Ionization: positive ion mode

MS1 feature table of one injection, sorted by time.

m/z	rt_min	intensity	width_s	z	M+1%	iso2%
428.401	14.57	9.1e0	7	-	-	-
137.969	14.57	7.6e0	7	-	-	-
102.134	14.57	6.1e0	14	-	-	-
554.467	14.57	4.1e0	7	-	-	-
241.899	14.59	1.7e1	10	-	-	-
527.460	14.59	1.4e1	8	-	-	-
452.413	14.59	9.1e0	11	-	-	-
282.304	14.59	7.6e0	13	-	-	-
641.506	14.59	7.1e0	13	-	-	-
703.573	14.59	7.1e0	8	-	-	-
174.972	14.59	7.1e0	5	-	-	-
223.999	14.62	1.3e1	6	-	-	-
672.535	14.62	7.1e0	11	-	-	-
252.875	14.62	6.1e0	6	-	-	-
181.935	14.62	5.1e0	12	-	-	-
658.542	14.64	2.0e1	6	-	-	-
392.303	14.64	1.1e1	10	-	-	-
179.074	14.64	7.1e0	15	-	-	-
472.450	14.66	5.1e0	10	-	-	-
116.972	14.66	3.0e0	8	-	-	-
297.099	14.67	1.2e1	11	-	-	-
102.096	14.67	1.1e1	6	-	-	-
483.424	14.67	6.1e0	9	-	-	-
459.452	14.67	5.1e0	6	-	-	-
629.543	14.67	4.1e0	10	-	-	-
111.525	14.69	1.4e1	6	-	-	-
113.020	14.69	9.1e0	9	-	-	-
158.970	14.73	9.1e0	5	-	-	-
223.999	14.74	1.7e1	9	-	-	-
186.993	14.76	1.6e1	8	-	-	-
114.963	14.76	5.1e0	12	-	-	-
183.973	14.78	1.1e1	9	-	-	-
102.092	14.79	1.5e1	6	-	-	-
172.994	14.79	1.1e1	15	-	-	-
283.276	14.81	1.3e1	11	-	-	-
422.390	14.81	7.1e0	12	-	-	-
528.439	14.86	1.4e1	7	-	-	-
716.235	14.86	6.1e0	8	-	-	-
102.096	14.90	2.0e1	5	-	-	-
267.278	14.90	8.1e0	11	-	-	-
